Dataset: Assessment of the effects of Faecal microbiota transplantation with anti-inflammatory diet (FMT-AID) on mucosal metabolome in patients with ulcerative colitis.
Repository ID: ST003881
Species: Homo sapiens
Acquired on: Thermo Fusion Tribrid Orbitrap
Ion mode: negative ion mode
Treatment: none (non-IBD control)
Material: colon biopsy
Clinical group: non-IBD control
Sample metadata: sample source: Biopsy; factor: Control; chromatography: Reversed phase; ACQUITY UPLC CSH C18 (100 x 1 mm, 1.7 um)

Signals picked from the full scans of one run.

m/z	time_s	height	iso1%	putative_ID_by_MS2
248.054	143	3.2e5	11
180.067	143	2.6e5	-
383.123	143	1.5e5	17	Tyrosine, C9H11NO3 [2M+Na-2H]-
372.105	144	1.6e5	15
130.051	150	8.5e5	6	C5H8NO3-
374.121	152	4.1e5	14	C14H20N3O9-
359.073	152	1.8e5	17
289.068	153	6.4e6	11
243.062	153	5.2e6	10
306.058	153	1.8e6	10
302.045	153	7.6e5	10
311.050	153	3.8e5	9
333.094	153	2.3e5	12	C12H17N2O9-
341.039	153	1.7e5	-
341.030	153	1.6e5	9
360.998	153	1.6e5	6
91.003	159	4.5e6	-
130.087	159	1.4e5	-
89.024	164	2.7e6	-	C3H5O3-
91.003	166	4.7e6	-
75.009	168	7.5e5	-
105.019	169	1.7e5	4	C3H5O4-
91.004	171	4.6e6	-
91.004	175	4.7e6	-
89.024	175	2.8e6	-	C3H5O3-
103.040	176	8.3e5	4	C4H7O3-
75.009	176	6.7e5	2
116.928	178	1.1e6	-
96.960	180	5.1e5	-	HO4S-
112.985	182	8.4e5	-
312.095	182	4.8e5	11	C11H14N5O6-
91.003	185	4.8e6	-
112.985	187	8.1e5	-
75.009	187	7.0e5	-
160.935	191	3.2e5	-
207.931	191	2.9e5	-
611.145	192	7.6e5	22
116.928	196	1.1e6	-
91.003	201	4.9e6	-
302.052	203	2.1e5	14
320.062	205	7.1e5	12	C11H14NO10-
89.024	207	2.7e6	-
267.074	208	5.0e6	10
282.085	208	8.7e5	11
335.061	208	4.1e5	12
330.069	208	1.6e5	10
303.050	208	1.4e5	9
91.003	210	4.8e6	-
292.140	214	2.6e5	13
116.928	215	1.1e6	-
89.024	217	2.7e6	-	C3H5O3-
235.926	217	4.7e5	-
91.003	219	5.0e6	-
350.109	223	2.3e5	14	C13H20NO10-
260.024	223	2.1e5	11	C9H10NO6S-
312.095	226	2.5e6	11
302.066	226	4.6e5	11
329.085	226	3.9e5	11
451.121	226	1.8e5	15	C16H23N2O13-
134.047	226	1.8e5	6
89.024	228	2.7e6	-	C3H5O3-
429.126	230	3.8e5	16
267.074	235	1.2e7	11
335.061	235	7.6e5	10
535.154	235	6.3e5	19	C20H23N8O10-
303.050	235	3.0e5	9
268.071	235	1.4e5	11
411.996	235	1.3e5	10
397.032	235	1.3e5	13
282.085	237	2.4e6	11
330.069	237	4.7e5	12	C10H12N5O8-
550.165	237	2.3e5	21
328.090	237	2.1e5	14	C11H14N5O7-
350.072	237	1.9e5	11
131.035	239	7.4e5	5
547.120	239	1.3e5	-
112.986	246	7.9e5	-
429.126	247	7.1e5	18	C16H21N4O10-
91.003	249	5.2e6	-
548.104	253	4.4e5	21
112.985	255	8.6e5	-
365.136	256	2.2e5	17
277.087	258	1.9e5	11	gamma-Glutamylmethionine, C10H18N2O5S [M-H]-
89.024	262	2.5e6	-	C3H5O3-
283.069	262	9.7e5	11
294.030	262	3.4e5	13
232.059	262	3.4e5	11	C9H11NO2 [M-H+HCOONa]-
474.073	262	2.7e5	22
245.114	262	2.1e5	11	C10H17N2O5-
593.147	262	1.9e5	32
428.068	262	1.5e5	12
164.072	263	1.2e6	10
116.928	265	1.1e6	-
316.152	265	2.2e5	14	C13H22N3O6-
274.093	265	1.9e5	11	C11H16NO7-
308.994	265	1.4e5	-
437.583	265	1.4e5	32
571.131	267	1.2e6	22
587.126	267	6.6e5	21
217.119	267	3.3e5	9
306.138	269	3.8e5	13
244.130	269	1.3e5	-	C10H18N3O4-
865.879	271	1.4e5	22
207.931	274	1.9e5	-
91.003	276	5.2e6	-
326.125	278	5.9e5	17
293.114	280	1.5e5	12
201.124	281	4.4e5	10	C9H17N2O3-
345.178	281	2.4e5	16	C14H25N4O6-
235.926	283	3.9e5	-
158.082	283	3.4e5	7	C7H12NO3-
388.173	283	1.3e5	19	C16H26N3O8-
187.109	285	7.8e5	9	C8H15N2O3-
309.109	285	1.5e5	-	C14H17N2O6-
267.074	285	1.4e5	-
91.003	287	5.2e6	-
572.115	287	1.3e5	21	C19H23N7O12P-
91.003	288	5.3e6	-
112.985	288	9.0e5	-
263.009	288	1.5e5	-	C5H13O8P2-
231.135	288	1.4e5	12	C10H19N2O4-
221.093	290	3.1e5	12
259.130	294	4.1e5	13	C11H19N2O5-
245.114	294	2.4e5	12	C10H17N2O5-
218.103	296	2.4e6	9
286.091	296	1.6e5	10
281.099	296	1.3e5	10	C9H17N2O8-
396.127	297	1.7e5	13
116.928	301	1.1e6	-
244.130	301	3.8e5	10	C10H18N3O4-
91.003	310	5.5e6	-
112.985	312	9.6e5	-
332.125	312	2.4e5	19
251.104	312	1.9e5	14
373.173	313	2.0e5	15	C15H25N4O7-
117.056	315	9.6e5	6
382.101	315	2.6e5	13	S-N6-succinyladenosine, C14H17N5O8 [M-H]-
316.152	317	1.8e5	13	C13H22N3O6-
89.024	319	2.3e6	-	C3H5O3-
315.168	319	1.6e5	15	C13H23N4O5-
145.050	320	2.5e5	6
221.093	320	2.4e5	13
346.162	320	2.1e5	13	C14H24N3O7-
229.156	322	1.8e5	13
203.083	324	1.3e6	12
271.070	324	8.5e5	13	C12H12N2NaO4-
407.173	324	2.1e5	24	C22H23N4O4-
333.041	324	1.9e5	13
429.155	324	1.6e5	23	C22H22N4NaO4-
339.058	324	1.6e5	14
91.004	326	5.1e6	-
89.024	326	2.3e6	-	C3H5O3-
116.928	326	1.1e6	-
117.928	326	1.4e5	-
277.065	328	3.4e5	12	C13H13N2O3S-
186.056	328	2.7e5	10	C11H8NO2-
245.130	328	2.0e5	17
291.135	328	1.3e5	-
732.288	331	2.9e5	31
227.140	331	2.4e5	-	C11H19N2O3-
181.051	333	7.3e5	11	C9H9O4-
190.051	333	3.5e5	-	C10H8NO3-
91.003	335	5.1e6	-
330.167	338	1.4e5	16
91.003	342	4.9e6	-
229.156	344	1.6e5	13
91.003	345	5.1e6	-
259.130	345	2.0e5	-	C11H19N2O5-
190.051	347	1.0e6	11	C10H8NO3-
253.047	347	2.2e5	10	C10H9N2O6-
204.030	349	7.5e5	11	C10H6NO4-
160.040	349	6.1e5	-
112.985	351	1.0e6	-
91.004	354	5.1e6	-
416.215	354	3.7e5	19	C17H30N5O7-
684.304	354	3.0e5	31	C29H46N7O10S-
342.167	356	1.4e5	18
137.024	358	1.4e5	-	C7H5O3-
91.003	360	5.3e6	-
259.130	360	7.9e5	13	gamma-Glutamylleucine, C11H20N2O5 [M-H]-
138.056	360	2.4e5	-
116.928	361	1.1e6	-
289.065	365	4.1e5	15	C14H13N2O3S-
392.120	367	1.8e5	-	C15H22NO11-
220.065	368	4.6e5	9	C8H14NO4S-
89.024	377	2.2e6	-
293.114	379	2.9e5	16
252.088	379	2.6e5	12	C12H14NO5-
174.956	381	9.8e5	-
112.986	386	1.1e6	-
116.928	386	1.0e6	-
601.296	388	2.2e5	27
89.024	392	2.0e6	-
112.985	392	1.1e6	-
121.029	392	3.3e5	8
116.928	393	1.1e6	-
243.172	395	1.3e5	13
112.985	402	1.1e6	-
188.093	402	5.3e5	8	C8H14NO4-
221.947	402	2.0e5	-
91.004	404	5.3e6	-
116.928	404	1.1e6	-
259.130	411	8.6e5	12
243.172	415	2.1e5	12
385.246	415	1.3e5	22	C18H33N4O5-
434.131	415	1.3e5	19	C17H24NO12-
91.004	418	5.3e6	-
344.183	418	1.4e5	17	C15H26N3O6-
89.024	420	2.1e6	-	C3H5O3-
394.162	422	3.4e5	18	C18H24N3O7-
241.119	425	2.6e5	12	C11H17N2O4-
165.019	427	3.4e5	9
659.253	429	1.3e5	30
91.003	431	5.3e6	-
91.004	434	5.3e6	-
89.024	434	1.9e6	-	C3H5O3-
116.928	436	1.0e6	-
91.003	438	5.4e6	-
112.985	438	1.0e6	-
131.071	438	5.7e5	6
495.210	438	1.6e5	26
744.390	441	2.1e5	37
528.268	443	1.9e5	22
277.156	445	1.7e5	14
91.003	447	5.3e6	-
329.124	452	3.0e5	15	C15H21O8-
330.204	454	2.1e5	18
165.056	456	1.2e6	10	C9H9O3-
616.331	457	4.8e5	27	C26H46N7O10-
204.067	457	2.1e5	-
89.024	459	1.8e6	-	C3H5O3-
91.003	461	5.1e6	-
89.024	463	1.7e6	-	C3H5O3-
183.066	465	2.8e5	9
91.003	466	4.8e6	-
202.108	468	2.4e6	10	C9H16NO4-
173.082	468	2.1e5	8	C8H13O4-
449.204	470	2.2e5	22	C21H29N4O7-
270.096	470	1.3e5	11
91.004	473	5.0e6	-
89.024	473	1.7e6	-
116.928	473	9.9e5	-
100.933	475	6.7e5	-
236.093	479	1.1e6	12	C12H14NO4-
91.003	481	5.0e6	-
171.066	481	4.9e5	8	C8H11O4-
130.944	484	7.5e5	-
100.933	484	7.2e5	-
116.928	488	1.1e6	-
112.985	488	9.9e5	-
91.003	489	5.2e6	-
343.140	489	1.4e6	18	C16H23O8-
100.933	489	7.4e5	-
297.134	489	1.6e5	14	C15H21O6-
333.111	489	1.4e5	15
112.985	493	1.0e6	-
115.921	493	7.7e5	-
100.933	495	7.5e5	-
811.455	495	1.3e5	43
193.051	498	1.3e7	11
261.038	498	1.2e6	11
323.009	498	2.0e5	13
409.091	498	1.4e5	-
329.026	498	1.4e5	13
589.304	500	4.5e5	35
591.320	502	1.7e5	37	C33H43N4O6-
187.098	504	8.7e5	10	Azelaic acid, C9H16O4 [M-H]-
943.534	504	1.6e5	46
137.024	505	1.8e5	7	C7H5O3-
91.004	507	4.8e6	-
89.024	507	1.5e6	-
359.125	507	7.9e5	21	C18H19N2O6-
145.087	507	1.7e5	10
91.004	511	5.0e6	-
232.059	511	1.7e5	-
172.991	513	9.4e5	7	C6H6O4S [M-H]-
130.944	513	9.1e5	1
89.024	514	1.5e6	-
317.151	514	1.3e5	22
91.004	516	5.2e6	-
116.928	516	9.9e5	-
100.933	516	8.9e5	-
112.985	518	1.2e6	2
130.944	518	9.5e5	-
230.997	518	2.0e5	9	C8H7O6S-
132.923	518	2.0e5	-
180.973	520	1.4e5	-
100.933	521	9.3e5	-
91.003	525	5.2e6	-
115.921	525	9.5e5	-
454.221	525	2.4e5	18
242.944	525	2.4e5	-
201.113	529	1.9e5	10
405.192	529	1.7e5	26	Cortisone, C21H28O5 [M+HCOO]-
115.921	530	9.4e5	-
116.928	530	8.9e5	-
91.004	532	5.1e6	-
89.024	532	1.4e6	-
144.923	534	1.8e5	-
228.161	537	1.6e5	-
91.003	539	5.3e6	-
325.184	539	2.9e5	19	C18H29O3S-
311.169	541	2.6e5	18	C17H27O3S-
483.235	543	1.8e5	27
91.004	544	5.3e6	-
91.003	546	5.4e6	-
251.093	546	1.7e5	-	C13H15O5-
112.986	552	9.7e5	-
242.176	555	8.1e5	14	C13H24NO3-
313.120	555	6.9e5	17	C17H17N2O4-
91.004	559	5.3e6	2
390.250	559	1.8e5	20
190.928	559	1.3e5	-
251.093	560	3.2e5	14
207.103	560	2.6e5	14
89.024	562	1.3e6	-
419.205	562	4.0e5	23
91.003	564	5.2e6	-
351.218	564	1.5e6	20	C20H31O5-
429.213	566	4.5e5	23	C21H33O9-
353.234	566	3.6e5	22	C20H33O5-
513.246	566	2.3e5	-
367.213	568	1.1e6	21	C20H31O6-
227.048	568	1.3e5	-
420.251	569	1.3e7	24	C22H34N3O5-
374.245	569	1.6e6	22	C21H32N3O3-
464.277	569	1.9e5	22
91.004	571	3.9e6	-
506.196	571	3.8e5	29
207.139	571	2.1e5	-	C13H19O2-
410.222	571	1.9e5	20
437.241	571	1.9e5	24
459.203	573	3.6e5	26
309.171	575	1.7e6	18	C17H25O5-
239.129	575	6.5e5	12	C13H19O4-
361.163	575	2.7e5	19
236.106	575	1.6e5	-
293.176	576	4.2e6	18
568.362	578	2.0e6	30
333.207	578	8.3e5	21
320.223	578	2.4e5	-	C19H30NO3-
243.160	580	4.9e5	-
462.299	580	2.3e5	26	C23H46NO6P [M-H]-
451.270	580	2.0e5	-	C25H39O7-
405.265	580	1.8e5	-
591.319	580	1.5e5	34
395.244	582	2.9e6	24	C22H35O6-
172.991	582	3.7e5	6	C6H6O4S [M-H]-
345.228	582	3.7e5	18	C18H33O6-
187.134	582	3.6e5	11	C10H19O3-
431.221	582	2.9e5	-
441.249	582	2.8e5	23	C23H37O8-
393.228	582	2.4e5	20
335.223	582	1.4e5	25
327.233	583	1.1e6	23
459.203	583	6.3e5	26
450.299	583	4.7e5	22	C22H45NO6P-
263.165	583	2.5e5	16	C16H23O3-
270.208	583	1.3e5	-
449.174	583	1.3e5	-
194.082	585	2.8e5	-
435.250	587	1.4e7	26	C23H35N2O6-
351.218	587	5.4e5	18	C20H31O5-
291.160	587	3.2e5	18	C17H23O4-
507.272	587	1.8e5	28
503.238	587	1.6e5	-	C24H36N2NaO8-
471.227	589	6.6e5	23	C23H36ClN2O6-
433.235	590	8.0e5	22
390.240	590	4.5e5	21	C21H32N3O4-
267.114	592	1.2e6	18	C16H15N2O2-
480.310	594	7.5e6	26
548.297	594	2.4e5	26
403.158	594	1.7e5	19
311.223	596	2.9e5	17
266.104	598	1.6e6	13
303.233	601	6.3e6	21
328.764	601	1.7e5	-
330.762	601	1.7e5	-
309.207	601	1.5e5	17
215.165	601	1.5e5	-	C12H23O3-
100.933	603	1.3e6	-
115.921	603	1.3e6	-
116.928	603	8.2e5	-
313.238	603	2.4e5	18
277.181	603	1.7e5	16
279.197	605	1.1e6	16	FA 17:3;O, C17H28O3 [M-H]-
233.155	605	8.3e5	15
130.944	607	1.5e6	-
279.233	608	2.3e5	19	C18H31O2-
343.249	610	3.7e5	19	C19H35O5-
221.155	612	1.5e5	-
315.197	612	1.4e5	18
293.212	614	3.4e5	19
281.212	614	2.7e5	19
315.254	615	1.8e5	21	C18H35O4-
317.212	617	9.7e5	21
594.378	617	2.9e5	31	LPC 20:1, C28H56NO7P [M+HCOO]-
311.169	621	2.4e6	-	C17H27O3S-
506.325	621	7.3e5	26
524.299	621	2.6e5	24	LPS 18:0, C24H48NO9P [M-H]-
